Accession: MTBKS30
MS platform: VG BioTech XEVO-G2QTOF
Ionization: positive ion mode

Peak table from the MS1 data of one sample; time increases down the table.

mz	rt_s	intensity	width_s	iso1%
1116.197	187	7.2e2	1	52
361.096	187	7.0e2	3	-
560.618	187	6.7e2	1	-
183.067	187	8.5e2	3	-
469.223	187	1.2e3	1	40
202.125	188	1.8e3	3	14
220.154	188	1.7e3	3	5
183.062	188	7.0e2	2	-
202.123	189	1.3e3	3	20
474.260	189	9.2e2	3	-
595.168	189	1.6e3	3	36
760.220	189	1.2e3	2	-
450.108	189	1.2e3	2	-
822.313	189	6.7e2	3	-
919.276	189	6.3e2	3	-
322.123	189	2.2e3	3	-
854.329	189	6.4e2	4	-
356.113	190	8.6e2	1	-
453.217	190	7.8e2	1	-
470.227	190	1.1e3	3	15
199.135	191	8.0e2	2	-
191.109	191	1.5e3	1	-
317.128	191	6.8e2	1	-
131.086	192	1.5e3	2	12
427.131	192	1.2e3	1	-
470.237	192	6.5e2	2	-
191.108	192	1.9e3	4	17
149.096	192	9.1e2	2	-
434.240	192	6.9e2	2	-
474.178	193	6.6e2	2	-
210.121	193	1.0e3	5	16
145.029	193	7.8e2	2	-
470.222	193	7.9e2	1	-
155.070	193	7.5e2	3	-
127.076	193	1.8e3	3	-
407.074	193	1.0e3	2	-
195.066	194	1.6e3	3	18
163.081	194	7.2e2	1	-
368.111	194	7.9e2	2	-
758.209	194	8.7e2	1	-
758.227	194	8.9e2	2	42
603.217	194	6.9e2	2	-
369.122	195	1.3e3	1	-
470.229	195	1.1e3	2	-
457.073	195	8.5e2	1	-
217.155	195	7.6e2	2	-
456.065	195	1.6e3	1	-
457.078	195	9.9e2	1	-
470.226	195	8.3e2	2	-
449.218	195	8.0e2	3	-
219.175	195	7.8e2	3	-
410.179	195	6.6e2	1	-
624.286	195	7.7e2	2	-
279.138	195	6.3e2	2	-
442.119	195	2.2e3	3	-
201.164	195	6.8e2	3	-
241.072	196	1.2e3	2	-
180.103	196	9.3e2	3	-
631.698	196	8.4e2	2	31
859.227	196	6.6e2	1	-
205.084	196	6.8e2	1	-
535.198	196	8.9e2	1	37
810.334	196	8.0e2	2	-
425.143	196	9.5e2	3	-
259.083	196	2.3e3	3	18
443.118	196	1.2e3	2	-
858.223	196	1.0e3	2	-
535.215	196	1.0e3	1	-
296.105	196	9.8e2	2	-
174.076	196	7.6e2	2	-
410.180	196	7.0e2	1	-
565.215	196	6.4e2	2	-
127.040	196	1.4e3	2	-
589.195	196	8.4e2	2	-
264.125	196	6.2e2	1	-
265.093	196	2.2e3	2	-
403.161	196	1.8e3	1	-
97.029	196	1.7e3	2	-
697.258	196	1.0e3	2	-
832.273	196	9.6e2	1	-
85.029	196	7.4e2	2	-
271.117	196	7.1e2	2	-
133.051	196	1.4e3	2	-
456.073	197	2.3e3	3	-
427.141	197	2.1e3	3	26
145.050	197	1.5e3	3	-
163.061	197	1.1e3	3	-
535.205	197	1.1e3	1	-
457.089	197	8.2e2	2	-
472.239	197	7.5e2	1	-
115.039	197	7.4e2	2	-
631.199	197	1.2e3	2	64
205.088	197	8.0e2	2	-
223.061	197	7.7e2	2	-
554.262	197	7.2e2	3	-
277.091	197	7.6e2	3	-
430.120	197	7.3e2	1	-
91.055	197	7.0e2	3	-
457.077	197	1.1e3	2	43
325.146	197	8.1e2	1	-
449.220	197	6.8e2	1	-
325.140	197	1.1e3	3	-
314.071	198	1.0e3	2	-
395.077	198	1.0e3	2	-
472.246	198	2.2e3	3	-
470.232	198	1.1e3	3	-
374.145	199	6.6e2	2	-
638.264	199	8.5e2	2	-
456.078	199	7.4e2	1	-
608.289	199	1.2e3	3	-
626.301	199	1.1e3	2	27
640.282	199	7.9e2	3	-
498.225	200	1.3e3	3	33
395.075	200	8.0e2	1	-
500.237	200	1.0e3	1	-
408.169	201	6.5e2	1	-
427.138	201	1.2e3	3	16
173.133	202	7.9e2	3	-
197.118	202	1.6e3	3	-
536.263	202	8.1e2	1	-
505.276	202	8.0e2	2	36
167.107	202	6.5e2	2	-
175.149	202	1.3e3	3	20
607.279	202	6.8e2	2	-
407.139	203	1.2e3	3	-
377.143	203	7.0e2	1	-
606.274	203	2.0e3	3	-
625.286	203	1.4e3	3	38
469.218	203	9.0e2	3	-
398.146	203	7.5e2	1	-
503.262	203	7.4e2	1	-
191.143	203	6.6e2	4	-
498.229	203	9.4e2	1	-
400.162	203	7.3e2	1	-
385.116	204	9.3e2	2	-
391.044	204	1.8e3	3	-
181.050	204	1.6e3	4	-
193.072	204	1.4e3	4	-
193.051	204	2.3e3	3	-
471.243	204	9.5e2	1	-
398.147	204	8.2e2	1	32
383.099	204	1.3e3	3	-
498.224	204	1.0e3	4	-
398.142	204	7.4e2	1	-
449.041	204	1.5e3	3	-
354.094	204	1.1e3	3	-
502.247	204	1.5e3	1	-
504.261	204	9.8e2	1	-
762.105	204	6.6e2	1	-
608.285	205	6.8e2	3	-
500.238	205	1.1e3	1	-
370.113	205	6.6e2	1	-
502.253	205	1.6e3	1	-
471.232	205	1.8e3	3	24
606.273	206	1.1e3	2	-
149.024	206	1.3e3	3	-
604.216	206	6.5e2	2	-
603.220	206	1.7e3	2	-
147.045	206	7.3e2	2	-
195.067	207	7.2e2	2	-
151.076	208	6.3e2	4	-
329.106	208	1.7e3	3	-
219.175	208	1.6e3	3	-
387.203	208	1.0e3	2	-
211.134	208	2.2e3	3	-
201.165	208	1.8e3	3	-
225.148	208	7.2e2	2	-
161.133	208	8.5e2	2	-
381.228	209	7.5e2	1	-
163.113	209	7.0e2	2	-
400.219	209	1.1e3	2	-
500.244	209	8.6e2	1	-
149.096	209	7.6e2	3	-
428.249	209	7.2e2	2	-
295.103	209	6.5e2	2	18
421.147	209	1.4e3	3	18
149.092	209	6.4e2	1	-
189.127	209	9.1e2	2	-
233.089	209	9.0e2	1	-
312.123	209	7.7e2	2	-
501.244	210	7.1e2	3	-
502.255	210	1.7e3	3	32
468.216	210	8.7e2	1	-
141.056	210	8.4e2	2	-
500.239	210	1.7e3	3	-
233.085	210	1.4e3	3	-
377.064	210	1.1e3	3	21
197.118	212	1.8e3	3	-
191.086	212	9.5e2	2	-
293.102	212	8.3e2	4	-
627.303	213	9.3e2	1	-
219.178	213	7.2e2	2	-
626.299	213	2.0e3	3	-
175.149	213	6.2e2	2	-
237.186	213	9.7e2	3	-
219.174	213	7.5e2	2	-
181.049	213	6.5e2	2	-
337.092	214	2.3e3	3	20
464.171	214	8.5e2	1	-
164.044	214	8.1e2	2	-
164.041	214	6.2e2	1	-
500.243	214	7.7e2	2	-
135.084	214	6.4e2	1	-
259.084	215	7.3e2	1	11
115.040	215	1.2e3	3	-
368.021	215	8.2e2	2	-
325.113	215	6.5e2	1	-
154.058	215	6.3e2	2	-
259.082	215	1.2e3	3	-
487.104	215	1.0e3	3	-
493.212	215	8.0e2	2	-
369.025	215	7.2e2	1	-
487.110	215	9.9e2	2	-
145.050	215	9.1e2	3	-
500.063	215	7.6e2	2	-
127.040	215	7.1e2	3	-
469.133	215	1.3e3	3	-
97.029	215	1.2e3	3	12
465.178	215	1.1e3	0	-
121.029	215	1.0e3	2	-
501.068	215	9.1e2	2	-
241.071	215	9.0e2	3	-
500.240	215	6.3e2	2	-
191.106	216	8.9e2	1	-
498.229	216	6.5e2	1	-
209.118	216	2.1e3	3	-
465.172	216	7.8e2	2	-
437.149	217	6.7e2	3	-
530.253	217	1.1e3	2	-
295.104	217	1.9e3	1	-
110.021	217	7.2e2	4	-
688.252	218	9.3e2	1	-
209.118	218	1.3e3	2	-
342.132	218	6.4e2	1	-
158.962	218	1.4e3	9	-
706.273	219	1.9e3	3	-
688.262	219	1.3e3	3	-
343.086	219	9.6e2	2	-
163.112	219	7.0e2	3	-
381.229	219	1.5e3	3	-
224.165	220	1.2e3	3	-
159.044	220	6.3e2	3	-
316.167	220	1.4e3	3	-
499.254	220	7.9e2	2	-
423.106	220	7.4e2	2	-
223.100	220	9.8e2	2	15
205.090	221	1.3e3	2	-
706.261	221	1.3e3	2	-
163.040	221	1.1e3	4	-
293.104	221	7.2e2	1	-
369.120	221	1.6e3	2	-
462.232	222	9.2e2	1	-
172.099	223	6.4e2	2	-
519.193	223	7.4e2	1	-
470.090	223	7.4e2	1	-
635.318	223	6.7e2	2	-
544.233	224	1.3e3	3	-
625.380	224	1.8e3	4	-
519.202	224	7.2e2	3	-
545.228	224	6.3e2	1	-
383.102	224	6.6e2	1	-
530.251	224	6.6e2	1	-
455.129	225	6.6e2	1	-
209.118	225	1.7e3	4	-
191.108	225	6.7e2	3	-
440.264	225	1.3e3	1	-
614.337	225	6.4e2	2	-
223.098	225	1.2e3	3	-
933.269	225	1.3e3	1	-
449.108	225	9.0e2	2	-
613.333	225	1.7e3	2	-
260.088	225	1.1e3	0	-
842.308	225	9.8e2	0	-
177.092	225	8.3e2	4	-
264.155	225	7.6e2	1	-
195.103	225	1.8e3	3	17
117.071	225	1.3e3	3	-
690.302	225	1.1e3	1	-
817.329	226	1.6e3	1	-
417.176	226	1.5e3	1	-
1013.414	226	1.2e3	1	-
501.098	226	6.6e2	1	-
827.332	226	1.2e3	3	-
933.277	226	9.5e2	1	-
1014.443	226	8.2e2	1	-
241.108	226	7.6e2	2	-
818.351	226	6.8e2	1	45
1236.467	226	8.1e2	1	-
1014.922	226	8.0e2	4	-
657.333	226	1.1e3	1	-
808.841	226	7.9e2	1	55
1013.426	226	2.1e3	3	73
391.126	226	1.5e3	1	23
73.029	226	8.2e2	1	-
525.219	226	6.4e2	3	-
922.411	226	8.9e2	1	-
1236.483	226	7.7e2	1	-
613.338	226	7.4e2	1	-
428.150	226	1.7e3	3	-
821.327	226	1.2e3	1	-
270.097	226	7.5e2	2	-
1211.042	226	7.4e2	1	-
1013.908	226	7.0e2	1	44
1015.429	226	6.3e2	2	-
396.196	226	1.9e3	3	-
260.085	226	1.6e3	3	-
501.093	226	9.0e2	1	-
199.061	226	8.6e2	3	-
558.249	226	7.6e2	2	-
297.108	226	6.9e2	4	-
621.741	226	6.8e2	1	-
193.051	227	1.5e3	3	-
590.210	227	1.1e3	1	-
808.355	227	1.0e3	1	94
1210.012	227	9.9e2	3	-
842.286	227	2.1e3	2	-
417.175	227	1.6e3	4	-
821.336	227	1.3e3	1	-
818.338	227	1.1e3	3	-
139.040	227	7.9e2	2	-
109.029	227	7.8e2	3	-
248.086	227	6.5e2	1	-
1014.429	227	1.6e3	3	-
325.115	227	1.6e3	3	-
157.050	227	1.5e3	2	-
1014.936	227	7.3e2	1	57
822.321	227	6.4e2	2	-
359.171	227	1.5e3	4	25
922.425	227	1.4e3	3	23
559.189	227	1.4e3	2	-
217.072	227	1.4e3	4	-
1210.519	227	1.4e3	3	55
815.845	227	9.9e2	2	-
706.276	227	8.9e2	1	-
1183.565	227	8.7e2	1	-
69.034	227	7.6e2	1	-
660.276	227	7.6e2	3	-
414.168	227	6.8e2	1	-
1053.450	227	6.7e2	2	45
528.239	227	2.3e3	4	-
816.837	227	2.0e3	4	117
391.123	227	1.6e3	2	31
215.130	227	1.6e3	3	-
441.254	227	1.3e3	2	-
197.119	227	1.1e3	4	-
169.050	227	8.4e2	3	-
1408.111	227	6.3e2	3	62
266.097	227	1.7e3	3	24
657.333	227	1.3e3	1	-
815.835	227	1.3e3	3	-
1012.923	227	1.2e3	3	-
205.086	227	6.9e2	1	-
245.140	227	1.8e3	4	18
1211.018	227	1.4e3	2	47
1315.598	227	9.2e2	2	73
808.347	228	1.4e3	3	24
155.107	228	8.9e2	3	-
227.125	228	6.7e2	1	-
1407.618	228	6.7e2	2	85
706.263	228	6.5e2	3	-
441.251	228	1.2e3	2	-
817.360	228	1.0e3	1	-
491.214	228	7.4e2	1	-
414.223	228	6.8e2	2	-
165.056	228	7.7e2	3	-
1236.488	228	7.4e2	1	117
438.234	228	6.2e2	3	-
503.092	228	7.6e2	3	-
503.082	228	6.4e2	2	-
659.270	228	1.4e3	1	-
806.404	228	1.4e3	4	-
817.838	228	1.3e3	4	-
620.748	228	1.1e3	4	107
1014.940	228	6.3e2	1	-
441.259	228	9.5e2	2	-
1236.468	228	7.3e2	1	-
203.183	228	6.6e2	1	-
842.289	228	1.7e3	2	-
381.231	228	1.1e3	1	26
414.226	228	6.3e2	2	-
219.175	229	2.1e3	2	12
501.089	229	7.4e2	2	-
264.152	229	6.8e2	1	27
818.330	229	7.3e2	1	-
414.163	229	6.7e2	2	-
277.093	229	1.3e3	1	20
422.151	229	6.8e2	6	34
201.165	229	1.9e3	3	20
933.264	229	8.2e2	3	-
619.757	229	1.0e3	1	-
225.168	229	1.2e3	3	-
842.268	229	6.2e2	1	-
449.111	230	1.1e3	2	-
541.209	230	6.8e2	2	52
316.169	230	1.1e3	1	-
163.040	230	1.2e3	4	-
177.057	230	8.8e2	4	-
543.226	230	1.4e3	3	-
327.093	230	1.3e3	1	-
241.070	230	7.8e2	1	-
